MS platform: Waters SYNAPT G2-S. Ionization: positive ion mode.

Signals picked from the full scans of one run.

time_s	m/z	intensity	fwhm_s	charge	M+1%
796	136.011	6.0e2	2	-	-
796	280.115	3.7e2	5	-	-
797	760.201	4.5e2	8	-	-
798	238.023	4.4e2	3	-	-
800	758.203	7.9e2	7	-	-
800	501.044	4.3e2	5	-	-
800	132.018	3.7e2	5	-	-
801	236.058	6.5e2	9	-	-
801	161.050	5.7e2	4	-	-
801	269.108	3.7e2	3	-	-
801	610.173	4.5e2	4	-	-
802	759.203	5.9e2	5	-	-
802	427.296	5.4e2	4	-	-
802	760.207	5.2e2	3	-	-
802	237.055	4.2e2	6	-	-
802	361.086	7.0e2	4	-	-
802	324.186	4.7e2	4	-	-
803	685.189	6.2e2	2	-	-
803	298.174	4.9e2	3	-	-
803	758.208	6.0e2	2	-	-
804	611.172	4.2e2	1	-	-
804	136.008	4.2e2	2	-	-
804	263.101	7.7e2	1	-	-
804	230.100	4.7e2	6	-	-
804	238.019	4.0e2	8	-	-
804	686.189	5.7e2	5	-	-
804	832.223	3.7e2	1	-	-
805	341.214	6.1e2	3	1	23
805	337.089	5.3e2	5	-	-
805	334.331	4.3e2	11	-	-
805	470.338	3.8e2	2	-	-
805	136.009	6.6e2	1	-	-
805	280.115	3.9e2	2	-	-
805	305.296	3.8e2	4	-	-
806	687.190	3.7e2	3	-	-
807	133.029	6.7e2	16	-	-
807	499.045	5.6e2	2	-	-
807	759.196	4.6e2	2	-	-
808	236.058	6.2e2	4	-	-
808	163.039	4.3e2	7	-	-
808	343.278	4.4e2	1	2	36
808	364.281	3.9e2	1	-	-
808	610.171	5.9e2	8	-	-
808	98.974	3.6e2	1	-	-
809	760.212	4.3e2	3	-	-
809	759.205	5.5e2	5	-	-
810	324.188	6.2e2	14	-	-
810	364.278	4.2e2	4	-	-
810	337.096	4.1e2	5	-	-
812	230.101	6.0e2	7	-	-
813	686.183	4.2e2	9	-	-
814	321.755	4.7e2	1	-	-
814	427.296	4.1e2	7	-	-
814	192.072	3.9e2	5	-	-
815	354.165	4.6e2	5	-	-
815	321.241	3.7e2	3	-	-
815	470.337	4.5e2	5	-	-
815	760.200	3.8e2	8	-	-
815	136.011	4.4e2	5	-	-
815	107.014	4.3e2	1	-	-
815	295.125	4.2e2	3	-	-
816	686.187	6.2e2	2	-	-
816	458.463	3.7e2	9	-	-
816	279.130	6.4e2	2	-	-
817	610.177	4.8e2	2	1	60
818	685.189	6.0e2	3	-	-
818	161.048	4.7e2	3	-	-
818	178.055	4.9e2	1	-	-
818	298.176	3.7e2	1	-	-
819	278.713	4.2e2	4	-	-
819	410.272	4.6e2	2	-	-
820	444.046	5.6e2	2	-	-
820	685.183	4.7e2	3	-	-
821	132.015	4.5e2	2	-	-
821	255.030	3.9e2	4	-	-
822	446.043	5.3e2	3	-	-
822	297.144	3.7e2	2	-	-
822	298.172	5.0e2	16	-	-
822	262.057	4.2e2	3	-	-
822	384.251	5.1e2	1	-	-
822	536.154	3.9e2	5	-	-
823	501.044	4.3e2	4	-	-
823	514.521	4.1e2	1	-	-
824	178.054	5.6e2	5	-	-
824	161.050	4.4e2	7	-	-
824	760.206	4.4e2	8	-	-
824	137.005	4.0e2	5	-	-
826	251.027	5.4e2	4	-	-
826	281.147	4.1e2	5	-	-
826	324.188	6.3e2	6	-	-
827	136.009	6.3e2	8	-	-
828	758.206	7.3e2	6	-	-
828	499.042	4.7e2	6	-	-
828	611.171	4.5e2	6	-	-
828	298.175	3.7e2	2	-	-
828	173.059	4.1e2	4	-	-
829	759.208	6.0e2	4	-	-
829	337.000	5.2e2	2	-	-
829	501.049	3.6e2	2	-	-
829	278.714	4.4e2	3	-	-
829	361.081	3.9e2	4	-	-
829	81.069	5.0e2	4	-	-
831	611.169	4.1e2	4	-	-
831	147.044	4.2e2	4	-	-
831	300.234	4.2e2	3	-	-
832	297.141	6.6e2	24	-	-
832	444.050	5.3e2	4	-	-
832	384.255	4.0e2	15	-	-
832	760.199	3.9e2	6	-	-
832	417.056	3.6e2	12	-	-
833	349.107	5.1e2	3	-	-
834	136.010	5.8e2	5	-	-
834	255.030	4.3e2	3	-	-
835	685.193	4.9e2	1	-	-
835	361.358	4.3e2	8	-	-
835	269.111	5.8e2	12	-	-
835	117.999	3.7e2	4	-	-
835	446.047	4.4e2	3	-	-
836	499.046	7.2e2	1	-	-
836	79.053	3.9e2	9	-	-
837	295.125	4.7e2	2	-	-
837	337.093	4.8e2	3	-	-
838	336.993	5.3e2	4	-	-
838	686.188	4.9e2	9	-	-
838	427.298	4.2e2	7	-	-
840	321.754	5.7e2	5	-	-
840	610.170	7.2e2	7	1	47
841	71.048	6.0e2	9	-	-
842	161.049	4.7e2	2	-	-
842	133.029	8.6e2	15	-	-
842	410.272	4.2e2	2	-	-
842	499.041	3.6e2	2	-	-
843	384.254	4.0e2	3	-	-
843	137.005	4.0e2	2	-	-
844	173.059	4.0e2	10	-	-
844	176.071	3.7e2	2	-	-
844	238.021	5.5e2	8	-	-
844	343.277	3.9e2	9	-	-
844	684.194	6.1e2	3	-	-
845	497.048	5.4e2	5	-	-
845	342.763	3.9e2	2	-	-
845	458.461	4.5e2	4	-	-
845	417.062	4.2e2	1	-	-
845	62.989	3.8e2	4	-	-
846	300.237	3.8e2	3	-	-
846	364.797	3.6e2	3	-	-
847	364.281	3.8e2	6	-	-
847	178.059	4.8e2	1	-	-
847	297.144	6.2e2	2	-	-
848	79.053	3.7e2	3	-	-
848	501.043	4.9e2	11	-	-
849	113.003	8.1e2	8	-	-
849	230.101	7.5e2	3	-	-
849	238.023	3.7e2	3	-	-
849	337.089	7.0e2	6	-	-
849	444.046	5.7e2	12	-	-
850	178.059	4.0e2	2	-	-
851	758.202	8.6e2	11	-	-
851	136.012	6.1e2	2	-	-
851	279.131	5.3e2	6	-	-
851	212.091	6.2e2	4	-	-
854	132.015	4.7e2	5	-	-
854	760.200	3.9e2	7	-	-
855	427.296	5.0e2	8	-	-
855	104.998	7.3e2	6	-	-
855	147.044	4.1e2	5	-	-
855	501.039	3.8e2	2	-	-
855	758.209	5.1e2	2	-	-
855	161.050	4.5e2	5	-	-
856	611.170	4.4e2	1	-	-
856	236.057	7.2e2	2	-	-
856	173.060	3.8e2	1	-	-
856	759.209	5.0e2	6	-	-
857	269.110	6.0e2	12	-	-
857	219.010	4.8e2	9	-	-
857	448.041	3.8e2	1	-	-
857	62.989	3.6e2	2	-	-
857	349.105	8.3e2	8	-	-
857	417.060	3.9e2	4	-	-
859	758.210	6.1e2	3	-	-
859	361.091	5.8e2	2	-	-
859	384.254	4.9e2	4	-	-
859	685.195	4.0e2	2	-	-
859	685.185	8.0e2	3	1	38
859	281.147	5.1e2	6	-	-
859	497.048	6.8e2	3	-	-
860	686.182	4.9e2	4	-	-
862	255.030	3.7e2	6	-	-
862	322.939	4.0e2	3	-	-
862	486.487	4.8e2	1	-	-
862	101.004	4.8e2	4	-	-
862	684.187	9.0e2	20	-	-
862	760.206	4.0e2	5	-	-
862	364.179	3.8e2	1	-	-
863	178.056	5.4e2	5	-	-
863	321.755	4.3e2	6	-	-
863	137.005	4.0e2	2	-	-
864	161.048	5.8e2	4	-	-
864	238.022	4.1e2	4	-	-
864	113.003	8.9e2	13	-	-
864	324.188	5.8e2	5	-	-
864	361.086	7.4e2	8	-	-
864	236.058	7.2e2	3	-	-
867	501.043	5.4e2	9	-	-
867	278.713	4.3e2	1	-	-
867	136.011	3.9e2	5	-	-
869	163.039	3.8e2	1	-	-
869	255.029	4.3e2	6	-	-
870	448.039	5.8e2	4	-	-
870	178.058	3.9e2	5	-	-
870	297.141	7.1e2	3	-	-
870	305.296	3.8e2	5	-	-
872	161.050	4.0e2	5	-	-
873	279.131	4.5e2	5	-	-
873	686.184	4.2e2	2	-	-
873	269.111	4.8e2	18	-	-
874	343.276	4.7e2	5	-	-
874	499.040	4.5e2	5	-	-
874	337.085	3.8e2	3	-	-
875	136.012	3.8e2	4	-	-
875	298.173	5.4e2	2	-	-
876	448.041	4.0e2	5	-	-
876	71.048	5.8e2	19	-	-
876	281.146	5.2e2	3	-	-
876	324.189	6.5e2	1	-	-
877	161.048	5.3e2	4	-	-
877	192.071	4.1e2	3	-	-
877	758.195	3.7e2	2	-	-
877	321.754	4.0e2	4	-	-
877	300.235	3.7e2	2	2	40
878	295.125	3.8e2	8	-	-
878	324.191	4.2e2	5	-	-
878	178.053	4.2e2	3	-	-
878	147.044	3.9e2	4	-	-
878	219.009	5.4e2	7	-	-
880	684.187	6.6e2	9	-	-
881	132.015	5.0e2	6	-	-
882	178.056	4.9e2	5	-	-
882	255.131	4.0e2	7	-	-
884	251.030	9.1e2	18	-	-
884	685.187	5.6e2	6	-	-
884	759.203	4.8e2	9	-	-
884	758.205	5.6e2	3	-	-
885	262.058	3.8e2	5	-	-
885	367.228	3.7e2	10	-	-
885	497.055	3.7e2	2	-	-
885	300.234	4.0e2	4	-	-
886	499.046	7.6e2	25	-	-
886	385.801	4.1e2	3	-	-
886	238.021	3.8e2	3	-	-
886	497.048	6.1e2	4	-	-
886	610.170	5.7e2	8	-	-
886	759.205	4.2e2	4	-	-
886	364.182	3.7e2	3	-	-
887	349.109	5.4e2	1	-	-
887	255.133	4.5e2	1	-	-
887	448.042	4.3e2	2	-	-
887	147.045	4.4e2	2	-	-
888	759.211	4.3e2	1	-	-
888	163.039	3.7e2	4	-	-
888	113.003	6.8e2	14	-	-
888	341.216	4.7e2	2	-	-
888	321.754	3.6e2	2	-	-
888	342.760	4.6e2	2	-	-
889	501.042	5.6e2	7	-	-
889	194.974	3.8e2	11	-	-
889	337.087	5.9e2	1	-	-
889	298.173	4.6e2	13	-	-
889	686.185	4.3e2	4	1	47
889	470.338	3.8e2	4	-	-
889	71.048	5.6e2	10	-	-
890	361.086	8.2e2	10	-	-
890	230.101	6.8e2	2	-	-
890	337.092	6.7e2	5	-	-
890	281.144	4.1e2	2	-	-
890	497.053	4.1e2	1	-	-
891	176.070	3.9e2	7	-	-
893	136.009	6.5e2	4	-	-
893	79.053	3.8e2	4	-	-
894	343.275	4.4e2	7	-	-
894	364.279	3.7e2	5	-	-
895	278.714	3.8e2	6	-	-
895	300.235	4.2e2	7	-	-
895	298.173	4.7e2	4	-	-
895	238.023	3.7e2	2	-	-
896	341.216	4.1e2	2	-	-
896	238.020	5.9e2	8	-	-
896	81.069	4.7e2	5	-	-
896	686.188	4.1e2	6	-	-
896	249.072	8.9e2	6	-	-
896	407.322	4.6e2	2	-	-
896	134.024	3.7e2	1	-	-
896	361.088	6.1e2	7	-	-
896	349.102	5.0e2	3	1	31
896	71.048	4.9e2	3	-	-
897	161.049	5.7e2	7	-	-
897	470.337	4.0e2	4	-	-
897	686.183	3.9e2	2	-	-
897	361.086	6.4e2	4	1	31
898	354.161	6.6e2	2	-	-
898	343.276	6.0e2	3	-	-
898	321.239	4.6e2	3	-	-
899	364.281	3.9e2	3	-	-
899	136.012	4.0e2	2	-	-
900	71.048	6.3e2	10	-	-
900	367.228	3.6e2	3	-	-
900	178.056	5.7e2	3	-	-
900	321.754	4.9e2	1	-	-
900	343.272	3.7e2	1	-	-
900	497.052	4.5e2	4	-	-
901	684.187	6.9e2	14	-	-
901	255.029	4.3e2	4	-	-
901	501.043	6.2e2	4	-	-
901	759.196	3.9e2	2	-	-
902	349.107	6.7e2	5	-	-
902	536.150	4.1e2	2	1	36
902	385.800	3.9e2	8	-	-
903	611.170	4.7e2	4	1	58
903	610.178	4.0e2	2	-	-
903	427.295	5.7e2	3	-	-
903	262.057	3.7e2	2	-	-
903	219.009	3.8e2	2	-	-
904	113.003	6.7e2	3	-	-
904	255.131	5.0e2	6	-	-
904	298.175	4.7e2	4	-	-
904	239.017	3.7e2	3	-	-
907	448.041	4.9e2	3	-	-
908	212.090	5.5e2	3	-	-
908	342.759	3.9e2	2	-	-
908	136.009	5.1e2	5	-	-
908	262.057	4.5e2	1	-	-
908	278.715	4.0e2	1	-	-
908	321.753	3.8e2	7	-	-
908	298.172	4.5e2	6	-	-
908	338.042	3.9e2	6	-	-
908	347.174	3.7e2	2	-	-
909	364.794	3.7e2	10	-	-
909	684.192	5.9e2	5	-	-
910	758.204	6.3e2	3	-	-
910	364.281	3.7e2	1	-	-
910	501.045	4.8e2	3	-	-
910	713.052	3.7e2	2	-	-
911	337.086	4.3e2	4	-	-
911	219.009	4.1e2	4	-	-
911	367.233	4.0e2	1	-	-
912	136.010	4.5e2	3	-	-
913	255.030	4.2e2	7	-	-
913	305.296	3.7e2	2	-	-
914	337.089	6.8e2	6	-	-
914	236.057	5.6e2	6	-	-
915	427.296	3.9e2	5	-	-
916	610.171	6.5e2	4	-	-
916	758.207	4.6e2	4	-	-
916	385.803	3.9e2	1	-	-
916	499.046	8.2e2	31	-	-
916	300.232	4.4e2	1	-	-
916	147.044	4.1e2	5	-	-
916	238.020	3.9e2	14	-	-
916	298.172	6.4e2	2	-	-
917	136.011	5.3e2	2	-	-
917	269.110	4.7e2	12	-	-
917	161.044	9.1e2	2	-	-
917	81.069	4.6e2	5	-	-
917	137.005	4.0e2	2	-	-
918	364.792	4.0e2	3	2	47
918	176.071	4.3e2	3	-	-
918	612.172	4.0e2	3	-	-
918	230.101	7.8e2	5	-	-
918	321.238	6.4e2	2	-	-
918	343.276	4.1e2	4	-	-
919	251.030	7.8e2	10	-	-
921	444.049	6.2e2	3	-	-
921	340.040	3.8e2	1	-	-
921	300.235	6.2e2	5	-	-
921	499.049	5.9e2	1	-	-
921	101.004	3.7e2	4	-	-
923	136.010	5.8e2	5	-	-
923	349.105	7.1e2	2	-	-
924	236.055	5.2e2	4	-	-
924	178.056	4.3e2	8	-	-
924	684.182	6.6e2	4	-	-
924	321.752	4.2e2	2	2	42
924	444.052	4.2e2	2	-	-
925	341.214	5.6e2	4	1	21
925	279.131	4.3e2	13	-	-
926	236.058	5.6e2	5	-	-
926	501.042	6.5e2	17	-	-
926	442.050	3.7e2	2	-	-
927	448.041	4.8e2	5	-	-
928	337.089	5.2e2	11	-	-
928	178.058	4.9e2	2	-	-
929	136.008	6.7e2	6	-	-
929	132.015	4.2e2	1	-	-
929	367.234	3.8e2	1	-	-
929	297.141	6.9e2	8	-	-
929	236.055	4.4e2	2	-	-
929	427.296	4.5e2	13	-	-
929	364.182	3.6e2	1	-	-
930	361.358	4.3e2	4	-	-
930	501.045	3.8e2	1	-	-
